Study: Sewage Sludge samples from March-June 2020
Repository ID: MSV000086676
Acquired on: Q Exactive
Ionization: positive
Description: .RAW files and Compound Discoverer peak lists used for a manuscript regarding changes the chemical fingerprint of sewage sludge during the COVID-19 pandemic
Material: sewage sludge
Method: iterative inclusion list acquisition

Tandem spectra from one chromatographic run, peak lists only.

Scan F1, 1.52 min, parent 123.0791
low abundance (0-10%):
96.056,99.948
less abundant (10-40%):
55.935,113.964,117.958
abundant (40-100%):
72.938,90.948,108.958

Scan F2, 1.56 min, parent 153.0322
low abundance (0-10%):
88.991
less abundant (10-40%):
102.022,107.001,120.032,125.011
abundant (40-100%):
130.016,148.027

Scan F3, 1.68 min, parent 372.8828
low abundance (0-10%):
106.951,122.925
less abundant (10-40%):
90.977,304.895,305.057
abundant (40-100%):
191.076,237.069

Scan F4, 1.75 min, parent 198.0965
low abundance (0-10%):
95.061,137.068,154.134
less abundant (10-40%):
155.079
abundant (40-100%):
138.052,153.063,181.058

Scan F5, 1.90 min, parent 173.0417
low abundance (0-10%):
84.081,147.112
less abundant (10-40%):
72.081
abundant (40-100%):
70.066,173.042

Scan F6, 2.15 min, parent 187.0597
less abundant (10-40%):
70.066
abundant (40-100%):
116.071

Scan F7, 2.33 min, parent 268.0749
less abundant (10-40%):
137.046,152.056
abundant (40-100%):
136.062

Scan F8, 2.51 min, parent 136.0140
low abundance (0-10%):
64.005,81.009,131.019
abundant (40-100%):
91.055,119.049

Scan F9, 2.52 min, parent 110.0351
low abundance (0-10%):
68.944,72.938,82.041,82.066,96.924
less abundant (10-40%):
55.030,67.936,68.936,85.008,86.993,100.025
abundant (40-100%):
87.005,96.010,105.004,110.035

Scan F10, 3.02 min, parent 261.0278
low abundance (0-10%):
69.071,130.050
less abundant (10-40%):
148.060
abundant (40-100%):
86.097

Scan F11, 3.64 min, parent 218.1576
low abundance (0-10%):
55.055,56.058,170.099,172.152
less abundant (10-40%):
218.158
abundant (40-100%):
72.081,73.085

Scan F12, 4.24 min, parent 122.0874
low abundance (0-10%):
62.905,94.065,95.077
less abundant (10-40%):
105.061,116.966
abundant (40-100%):
122.088

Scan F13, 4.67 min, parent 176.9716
low abundance (0-10%):
78.902,85.896,86.923,160.914,170.160
less abundant (10-40%):
132.081
abundant (40-100%):
160.075

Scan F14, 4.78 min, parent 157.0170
low abundance (0-10%):
70.066,144.966
less abundant (10-40%):
86.097
abundant (40-100%):
56.966

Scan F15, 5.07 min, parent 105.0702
low abundance (0-10%):
53.039,95.050
less abundant (10-40%):
79.055,103.055
abundant (40-100%):
105.070

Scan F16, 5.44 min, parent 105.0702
low abundance (0-10%):
56.966,95.050
less abundant (10-40%):
79.055,103.055
abundant (40-100%):
105.070

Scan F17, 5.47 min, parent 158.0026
less abundant (10-40%):
97.008,106.992
abundant (40-100%):
125.002

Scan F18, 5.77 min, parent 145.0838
low abundance (0-10%):
62.930,69.923,72.978,125.111,136.867,138.842
less abundant (10-40%):
99.044
abundant (40-100%):
121.966,122.019,145.084

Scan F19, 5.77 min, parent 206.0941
low abundance (0-10%):
119.069,133.084,160.095,171.063
less abundant (10-40%):
145.084,146.060
abundant (40-100%):
147.063,189.074

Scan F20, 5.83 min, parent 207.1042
low abundance (0-10%):
118.065,144.081,146.088,189.074
less abundant (10-40%):
146.060,147.063,148.066
abundant (40-100%):
190.076

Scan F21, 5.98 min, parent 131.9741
low abundance (0-10%):
72.938,108.914,113.964,122.020,126.924
less abundant (10-40%):
90.904
abundant (40-100%):
86.097

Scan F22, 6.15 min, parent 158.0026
less abundant (10-40%):
106.992
abundant (40-100%):
97.008,125.002

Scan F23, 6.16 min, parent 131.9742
low abundance (0-10%):
108.914,122.019,126.924
less abundant (10-40%):
90.904
abundant (40-100%):
86.097

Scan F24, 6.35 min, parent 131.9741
low abundance (0-10%):
62.930,69.071,72.938,99.004,108.914,108.958,113.964,121.967,122.019,126.924,131.974
abundant (40-100%):
86.097,90.904

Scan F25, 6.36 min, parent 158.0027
less abundant (10-40%):
97.008,106.992
abundant (40-100%):
125.002

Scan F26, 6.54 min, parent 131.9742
low abundance (0-10%):
62.930,72.938,90.948,92.012,108.914,113.964,121.966,122.019,126.924,126.961,131.974
less abundant (10-40%):
90.904
abundant (40-100%):
86.097

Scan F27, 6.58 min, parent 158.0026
less abundant (10-40%):
97.008,106.992
abundant (40-100%):
125.002

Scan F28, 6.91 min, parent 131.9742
low abundance (0-10%):
62.930,72.938,90.948,92.014,97.010,98.007,108.914,115.124,121.966,122.019
less abundant (10-40%):
126.925,131.974
abundant (40-100%):
86.097,90.904

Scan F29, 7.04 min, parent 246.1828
low abundance (0-10%):
69.071
abundant (40-100%):
86.097,87.100

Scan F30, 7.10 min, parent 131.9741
low abundance (0-10%):
62.930,71.930,72.938,88.005,89.002,90.948,97.010,98.007,108.914,113.964,115.964,121.966,122.019,126.925,131.974
abundant (40-100%):
86.097,90.904

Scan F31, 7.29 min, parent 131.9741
low abundance (0-10%):
62.930,69.071,72.081,72.938,88.005,90.948,108.914,113.964,121.966,125.961,126.925,131.974
less abundant (10-40%):
122.019
abundant (40-100%):
86.097,90.904

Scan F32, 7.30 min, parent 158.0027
low abundance (0-10%):
130.066
less abundant (10-40%):
97.008,106.992
abundant (40-100%):
125.002

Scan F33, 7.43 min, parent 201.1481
low abundance (0-10%):
92.012,107.950,116.946,123.946,146.961,149.961,151.976,170.172,175.941,201.148
less abundant (10-40%):
55.935,57.071,108.958,113.976,125.961,177.992,196.002
abundant (40-100%):
72.938,90.948,113.964,131.974,131.987

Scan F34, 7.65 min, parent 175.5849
less abundant (10-40%):
60.057,89.092,89.883,92.995,109.907
abundant (40-100%):
70.066,98.097,138.021,147.063,153.084

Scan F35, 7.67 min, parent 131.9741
low abundance (0-10%):
69.071,72.938,90.948,99.003,108.914,113.964,121.966,122.020,126.924
abundant (40-100%):
86.097,90.904

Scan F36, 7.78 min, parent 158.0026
less abundant (10-40%):
97.008,106.992
abundant (40-100%):
125.002

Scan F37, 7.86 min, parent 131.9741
low abundance (0-10%):
62.930,69.071,72.938,99.003,108.914,108.958,113.964,121.967,122.019,126.924,131.974
abundant (40-100%):
86.097,90.904

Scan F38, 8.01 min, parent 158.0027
less abundant (10-40%):
97.008,106.992
abundant (40-100%):
125.002

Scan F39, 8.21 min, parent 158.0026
less abundant (10-40%):
97.008,106.992
abundant (40-100%):
125.002

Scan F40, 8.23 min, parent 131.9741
low abundance (0-10%):
62.930,69.071,72.938,90.948,97.010,99.004,108.914,108.959,113.964,120.158,121.966,122.019,126.924,131.974
abundant (40-100%):
86.097,90.904

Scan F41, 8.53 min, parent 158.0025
low abundance (0-10%):
69.071
less abundant (10-40%):
97.008,97.065,106.992
abundant (40-100%):
125.002

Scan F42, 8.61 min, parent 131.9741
low abundance (0-10%):
62.930,72.081,72.938,90.948,92.015,97.009,100.025,108.958,113.964,122.019,126.925,131.974
less abundant (10-40%):
108.914,121.966
abundant (40-100%):
86.097,90.904

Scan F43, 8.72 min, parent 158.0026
less abundant (10-40%):
97.008,106.992
abundant (40-100%):
125.002

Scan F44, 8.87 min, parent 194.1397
low abundance (0-10%):
58.066,92.011,149.060,167.967,170.110
less abundant (10-40%):
135.044,188.924
abundant (40-100%):
194.140

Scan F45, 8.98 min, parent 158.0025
less abundant (10-40%):
97.008,106.992
abundant (40-100%):
125.002

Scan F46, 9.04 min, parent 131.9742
low abundance (0-10%):
69.071,72.081,72.938,90.948,92.011,99.004,107.952,108.914
less abundant (10-40%):
62.930,121.966,122.019
abundant (40-100%):
86.097,90.904

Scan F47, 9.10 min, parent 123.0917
low abundance (0-10%):
72.938,90.948
less abundant (10-40%):
123.092
abundant (40-100%):
95.050

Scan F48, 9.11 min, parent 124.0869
low abundance (0-10%):
63.915,83.061
less abundant (10-40%):
55.935,95.050
abundant (40-100%):
96.053,124.087

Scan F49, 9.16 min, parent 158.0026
less abundant (10-40%):
97.008,106.992
abundant (40-100%):
125.003

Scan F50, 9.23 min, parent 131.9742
low abundance (0-10%):
62.930,69.071,72.082,72.938,92.011,99.004,108.914,121.966,126.924
less abundant (10-40%):
122.020
abundant (40-100%):
86.097,90.904

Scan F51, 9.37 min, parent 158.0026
less abundant (10-40%):
97.008,106.992
abundant (40-100%):
125.003

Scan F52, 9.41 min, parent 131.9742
low abundance (0-10%):
62.930,69.071,72.082,90.948,92.013,97.008,99.948,108.914,108.958,113.964,122.914,125.960,131.973
less abundant (10-40%):
121.966,122.019,126.925
abundant (40-100%):
86.097,90.904

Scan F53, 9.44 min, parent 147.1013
low abundance (0-10%):
116.917
less abundant (10-40%):
84.081,123.964
abundant (40-100%):
59.050

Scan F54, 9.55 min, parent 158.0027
less abundant (10-40%):
106.992
abundant (40-100%):
97.008,125.002

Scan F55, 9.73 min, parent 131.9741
low abundance (0-10%):
62.930,72.938,90.948,97.008,99.004,121.966,122.019
less abundant (10-40%):
90.904
abundant (40-100%):
86.097

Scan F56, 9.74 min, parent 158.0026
less abundant (10-40%):
106.992
abundant (40-100%):
97.008,125.003

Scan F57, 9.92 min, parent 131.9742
low abundance (0-10%):
62.930,72.082,72.938,97.009,99.004,113.964
less abundant (10-40%):
108.914,121.966,122.019,126.924
abundant (40-100%):
86.097,90.904

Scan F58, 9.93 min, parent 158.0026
less abundant (10-40%):
97.008,106.992
abundant (40-100%):
125.002

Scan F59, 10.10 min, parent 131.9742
low abundance (0-10%):
72.081,72.938,90.948,97.010,99.004,108.914,111.938,113.964,121.966,126.925,131.974
less abundant (10-40%):
62.930,122.019
abundant (40-100%):
86.097,90.904

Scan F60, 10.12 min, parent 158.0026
less abundant (10-40%):
97.008,106.992
abundant (40-100%):
125.002
